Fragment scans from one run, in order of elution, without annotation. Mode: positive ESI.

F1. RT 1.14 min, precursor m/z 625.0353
up to 15% | 475.9954	477.9880	540.0062	541.0095	558.0110
15 to 50% | 623.0312
over 50% | 622.0294

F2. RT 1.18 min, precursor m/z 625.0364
up to 15% | 393.9704	455.9846	475.9967	477.9908	541.0088	558.0144
15 to 50% | 540.0056	623.0323
over 50% | 622.0291

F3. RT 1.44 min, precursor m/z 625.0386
up to 15% | 393.9722	455.9846	475.9947	477.9911	558.0178
15 to 50% | 540.0073	623.0317
over 50% | 622.0286

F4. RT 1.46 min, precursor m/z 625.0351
up to 15% | 393.9683	455.9885	475.9911	477.9899	540.0046	558.0160
15 to 50% | 623.0296
over 50% | 622.0260

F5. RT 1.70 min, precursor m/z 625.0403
up to 15% | 477.9910	540.0057	558.0148
15 to 50% | 623.0305
over 50% | 622.0270

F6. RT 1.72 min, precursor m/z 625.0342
up to 15% | 331.9532	393.9706	455.9881	475.9933	477.9867	541.0093	558.0157
15 to 50% | 540.0051	623.0314
over 50% | 622.0289

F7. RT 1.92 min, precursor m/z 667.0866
up to 15% | 125.9908	136.0681	337.2156	430.3115	464.9489	490.4656	540.0088
15 to 50% | 623.0330
over 50% | 622.0294

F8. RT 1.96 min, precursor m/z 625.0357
up to 15% | 393.9731	477.9892	540.0085	558.0190
15 to 50% | 623.0349
over 50% | 622.0294

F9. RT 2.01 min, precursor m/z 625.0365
up to 15% | 393.9690	415.9719	455.9844	475.9953	477.9896	558.0168
15 to 50% | 540.0060	623.0315
over 50% | 622.0283

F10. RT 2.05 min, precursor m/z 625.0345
up to 15% | 393.9714	475.9916	477.9886	558.0148
15 to 50% | 540.0061	623.0315
over 50% | 622.0283

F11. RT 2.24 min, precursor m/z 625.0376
up to 15% | 393.9697	455.9883	475.9933	477.9859	540.0050	541.0161	558.0167
15 to 50% | 623.0347
over 50% | 622.0295

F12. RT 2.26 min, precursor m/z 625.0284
up to 15% | 477.9889	540.0059	541.0105	558.0133
15 to 50% | 623.0312
over 50% | 622.0296

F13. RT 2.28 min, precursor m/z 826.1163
up to 15% | 132.0859	146.0554	189.0747	206.0940	621.8908	621.9552	623.0280
15 to 50% | 205.0976
over 50% | 188.0708	622.0283

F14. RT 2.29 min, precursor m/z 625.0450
up to 15% | 331.9542	393.9709	475.9928	477.9866	540.0065	541.0115	558.0223
15 to 50% | 623.0325
over 50% | 622.0300

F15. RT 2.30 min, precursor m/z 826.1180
up to 15% | 146.0576	189.0755	621.9547
15 to 50% | 188.0694	205.0974	623.0355
over 50% | 622.0308

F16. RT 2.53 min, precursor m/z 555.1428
up to 15% | 153.0361	162.0228	234.0607	308.0853	408.0916
15 to 50% | 179.0506	231.0404	233.0574	249.0607
over 50% | 248.0559

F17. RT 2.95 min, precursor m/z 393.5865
up to 15% | 129.1047	172.0652	178.0684	216.0289	219.0178	243.0900	323.1112	341.1235	361.1432
over 50% | 136.0606

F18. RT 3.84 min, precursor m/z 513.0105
15 to 50% | 119.0483	144.0665	155.0744	189.0813	248.1415	296.1508	321.2005	385.9849
over 50% | 388.2874	495.2925

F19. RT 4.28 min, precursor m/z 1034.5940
up to 15% | 463.2689	482.2780	499.2911	516.2974	1031.5876	1032.5959
15 to 50% | 462.2652	481.2796	498.2870
over 50% | 480.2762

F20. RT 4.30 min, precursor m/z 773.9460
up to 15% | 126.0205	337.2508	463.2684	482.2765	499.2890	516.2983
15 to 50% | 462.2655	481.2787	498.2862
over 50% | 480.2755

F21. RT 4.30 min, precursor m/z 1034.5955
up to 15% | 463.2711	482.2781	499.2927	516.2991	1031.5930	1032.5959
15 to 50% | 462.2672	481.2807	498.2885
over 50% | 480.2776

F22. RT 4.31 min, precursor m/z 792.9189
up to 15% | 126.0203	450.2695	480.2188	482.2755	516.2949	538.2865
15 to 50% | 462.2665	481.2818	498.2891
over 50% | 480.2794

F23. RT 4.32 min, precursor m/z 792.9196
up to 15% | 126.0244	355.2648	480.2211	482.2773	498.2877	538.2741	539.2819
15 to 50% | 462.2667	481.2826
over 50% | 480.2744

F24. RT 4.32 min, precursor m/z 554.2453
up to 15% | 129.1048	480.2780	518.2176	538.2328
15 to 50% | 126.0253	337.2559	462.2650	536.2330	537.2382
over 50% | 554.2499

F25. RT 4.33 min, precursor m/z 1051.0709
15 to 50% | 481.2758	498.2773	516.3022	532.2939	533.3224	538.2792	1031.5946	1032.5894	1033.5918
over 50% | 480.2774

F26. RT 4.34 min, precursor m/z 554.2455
up to 15% | 148.0036	159.1182	213.1617	355.2590	518.2219	519.2363	536.1453
15 to 50% | 537.2297
over 50% | 536.2365	554.2449

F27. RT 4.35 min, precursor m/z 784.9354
up to 15% | 499.2966	533.3177
15 to 50% | 462.2726	478.2591	481.2888	496.2689	498.2918	516.2991	538.2841
over 50% | 480.2778

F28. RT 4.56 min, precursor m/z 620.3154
up to 15% | 331.9515	413.9762	415.9731	455.9879	541.0069
15 to 50% | 393.9724	475.9943	477.9942	558.0151
over 50% | 540.0076

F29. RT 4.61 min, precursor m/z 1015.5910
up to 15% | 500.2819
15 to 50% | 463.2672	464.2786	481.2834	499.2904	516.3018	517.3035
over 50% | 462.2671	480.2779	498.2886

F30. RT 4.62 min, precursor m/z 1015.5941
up to 15% | 464.2721	500.2812
15 to 50% | 463.2732	481.2794	499.2941	517.3042
over 50% | 462.2707	480.2763	498.2897	516.3037

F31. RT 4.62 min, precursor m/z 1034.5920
15 to 50% | 463.2701	481.2806	499.2911	517.3031	1031.5930	1032.5929
over 50% | 462.2672	480.2776	498.2883	516.2993

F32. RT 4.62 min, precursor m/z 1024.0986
up to 15% | 1017.6000
15 to 50% | 462.2636	463.2625	499.2973	517.3022	1015.5966	1016.6111
over 50% | 480.2764	498.2887	516.3010

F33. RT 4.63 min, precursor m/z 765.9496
up to 15% | 464.2739	500.2884
15 to 50% | 463.2643	481.2779	499.2973	517.3033
over 50% | 462.2661	480.2753	498.2862	516.2960

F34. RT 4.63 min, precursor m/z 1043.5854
15 to 50% | 462.2669	480.2826	481.2826	517.3069	1033.6044
over 50% | 498.2865	516.3007	533.3257	1031.5905	1032.5919

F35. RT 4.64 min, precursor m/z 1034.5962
15 to 50% | 463.2698	481.2818	499.2915	517.3015	1031.5934	1032.5955
over 50% | 462.2673	480.2773	498.2881	516.2976

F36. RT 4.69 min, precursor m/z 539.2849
up to 15% | 337.2552	414.2681	462.2712	485.2540	502.2589	520.2711
15 to 50% | 395.2548	413.2668	484.2491
over 50% | 148.0046

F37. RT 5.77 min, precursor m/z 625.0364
up to 15% | 455.9912	475.9897	477.9898	540.0038	541.0074	558.0151
15 to 50% | 623.0312
over 50% | 622.0283

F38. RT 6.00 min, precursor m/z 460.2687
up to 15% | 91.0491	108.0832	120.0946	184.0701	198.8965	331.9937
15 to 50% | 107.0840
over 50% | 119.0856	135.0795

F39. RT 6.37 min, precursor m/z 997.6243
up to 15% | 185.0829	460.2902	500.2719	520.2544	520.2924	522.2554	566.3207
15 to 50% | 521.3451
over 50% | 184.0738	520.3394

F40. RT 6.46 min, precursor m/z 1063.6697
up to 15% | 184.0723	543.3273	546.3525
15 to 50% | 104.1071	521.3432	542.3253	545.3403	1063.6713
over 50% | 520.3390	544.3401

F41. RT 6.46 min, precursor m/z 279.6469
up to 15% | 180.9557	181.0253	185.0771
15 to 50% | 104.1055	124.9986	136.9324	154.9377	198.9640	216.9768
over 50% | 184.0738

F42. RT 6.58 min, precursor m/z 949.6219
up to 15% | 104.1063	185.0778	478.3269	498.2440	498.3387	518.3278
15 to 50% | 497.3387
over 50% | 184.0732	496.3405

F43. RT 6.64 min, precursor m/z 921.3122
up to 15% | 120.0792	181.0979	244.0985	252.2664	310.2184	339.2810	622.0325
15 to 50% | 283.2793	300.2895
over 50% | 282.2775

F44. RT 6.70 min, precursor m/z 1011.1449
up to 15% | 104.1032	184.0709	497.3254	497.3670	518.2271	519.3242	520.3428	599.4413
over 50% | 496.3376	518.3232

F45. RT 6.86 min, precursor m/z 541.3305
up to 15% | 146.9843	240.1056	339.2900	475.1893	486.2789	501.2145	504.3485
15 to 50% | 184.0732
over 50% | 104.1052	485.2629

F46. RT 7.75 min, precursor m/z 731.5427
up to 15% | 185.0765	379.2709
15 to 50% | 378.2711
over 50% | 184.0722	377.2659

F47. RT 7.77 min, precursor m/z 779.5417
up to 15% | 403.2739
15 to 50% | 184.0745	402.2691
over 50% | 401.2669

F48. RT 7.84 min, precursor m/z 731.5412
15 to 50% | 184.0725	378.2688
over 50% | 377.2657

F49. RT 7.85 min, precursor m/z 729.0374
15 to 50% | 378.2683
over 50% | 184.0727	377.2635

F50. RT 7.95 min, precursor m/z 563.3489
up to 15% | 184.0715	194.9965	341.1560	433.2861
over 50% | 563.3480

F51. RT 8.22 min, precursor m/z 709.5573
up to 15% | 184.0730	377.2590
15 to 50% | 354.2676	380.2847
over 50% | 353.2648	379.2804

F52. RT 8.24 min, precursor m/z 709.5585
up to 15% | 184.0465	185.0743	349.2684	351.2479	379.2357	380.2951
15 to 50% | 354.2687
over 50% | 184.0733	353.2617	379.2765

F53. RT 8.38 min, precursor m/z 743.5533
up to 15% | 81.0690	83.0880	124.9975	153.1229	245.2260	306.2795	600.4978
15 to 50% | 601.5170	603.5288
over 50% | 184.0742

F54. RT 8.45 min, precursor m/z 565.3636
up to 15% | 125.0017	184.0694	196.9329	301.1229	435.3054	436.3201	463.2628	547.3540
over 50% | 565.3691

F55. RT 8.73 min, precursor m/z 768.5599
up to 15% | 93.0670	195.0005	201.1643	313.2701	341.3073	362.2819	624.4883	625.5086	627.5341
over 50% | 184.0730

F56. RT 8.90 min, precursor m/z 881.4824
up to 15% | 184.0733	268.0077	269.0107	283.9913	306.9770	439.2101	599.5024	603.5316	881.4911
over 50% | 305.9807

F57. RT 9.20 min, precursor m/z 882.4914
up to 15% | 104.1069	184.0730	283.0205	283.9930	322.0208	603.5417	880.4744
15 to 50% | 268.0008	306.9774
over 50% | 305.9806

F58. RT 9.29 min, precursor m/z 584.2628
up to 15% | 213.1194	227.1096	269.0983	271.1436	287.1305	300.1433	558.0123	584.2591
15 to 50% | 286.1305
over 50% | 299.1371

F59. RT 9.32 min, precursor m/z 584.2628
up to 15% | 227.1185	269.1098	271.1069	287.1383	584.2585
15 to 50% | 286.1338	300.1413
over 50% | 299.1403

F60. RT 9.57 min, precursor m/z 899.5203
up to 15% | 184.0650	269.0060	285.0027	322.0122	600.5064	601.5253
15 to 50% | 562.2586	599.5103
over 50% | 268.0025	283.9977

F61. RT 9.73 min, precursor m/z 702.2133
15 to 50% | 225.0402	285.0076	300.0662	356.0690	357.0611	359.0269
over 50% | 184.0725	223.0639	299.0602	355.0667

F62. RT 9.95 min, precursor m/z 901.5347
up to 15% | 104.1034	285.0038	286.0013	562.2604	601.5042
15 to 50% | 184.0726	268.0030	305.9783	322.0115
over 50% | 283.9990

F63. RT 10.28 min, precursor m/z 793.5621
up to 15% | 164.0084	183.0457	186.0818	341.2893	605.5543	651.4980	653.5524
15 to 50% | 185.0765	651.5347
over 50% | 184.0731

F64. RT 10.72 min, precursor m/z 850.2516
15 to 50% | 223.0611	299.0616	300.0641	356.0712	357.0640	359.0217	371.0883	373.0936	445.1220
over 50% | 355.0699

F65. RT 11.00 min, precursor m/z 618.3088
15 to 50% | 178.9037	310.9778	523.2441
over 50% | 333.0737	393.9773	415.9767	455.9907	477.9960	521.2160	540.0156

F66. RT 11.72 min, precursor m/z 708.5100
up to 15% | 439.2048	553.3329
15 to 50% | 496.2683	552.3328	608.3946	664.4567
over 50% | 495.2627	551.3279	607.3876	663.4514

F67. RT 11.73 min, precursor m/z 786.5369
up to 15% | 146.9838	159.1132	164.9226	185.0768	186.0676	551.3305	607.3898	663.4323
15 to 50% | 124.0872
over 50% | 184.0723

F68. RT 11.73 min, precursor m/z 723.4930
up to 15% | 166.0862	401.2268	495.2583	608.3934	639.5200	663.4948
15 to 50% | 551.3289	607.3834	686.4381
over 50% | 685.4376

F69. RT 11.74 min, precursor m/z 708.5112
up to 15% | 439.2030	609.3984
15 to 50% | 496.2702	552.3304	608.3926	663.4520	664.4573
over 50% | 495.2649	551.3257	607.3887

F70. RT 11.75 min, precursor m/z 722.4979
up to 15% | 288.0622	608.3936	663.4692	664.4455	685.3607
15 to 50% | 495.2635	551.3293	552.3318	607.3931
over 50% | 685.4347

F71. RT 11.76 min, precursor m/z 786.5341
up to 15% | 123.0895	125.0891	185.0764	551.3339	552.3420	608.4004	627.1993	663.4479
over 50% | 124.0867	184.0735

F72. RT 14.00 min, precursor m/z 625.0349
up to 15% | 393.9700	455.9853	475.9918	477.9925	541.0060	558.0175
15 to 50% | 540.0049	623.0319
over 50% | 622.0285

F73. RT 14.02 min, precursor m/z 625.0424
up to 15% | 477.9885	540.0079	558.0186
15 to 50% | 623.0323
over 50% | 622.0304

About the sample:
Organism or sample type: Mus musculus
Acquired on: maXis
Study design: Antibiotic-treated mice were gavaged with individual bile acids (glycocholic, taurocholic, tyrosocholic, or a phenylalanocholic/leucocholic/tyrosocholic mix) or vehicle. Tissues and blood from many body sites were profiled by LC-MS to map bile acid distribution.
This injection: extract: methanol-water (7:3); method: C18 reverse phase, ESI positive, maXis Impact HD; material: esophagus; background: antibiotic treated (ampicillin, vancomycin, neomycin, metronidazole); health: healthy; treatment: gavage of Tyrosocholic acid
Data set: Antibiotic Mice All Tissue
Tags: Antibiotics, Bile Acids, Mice tissue
Repository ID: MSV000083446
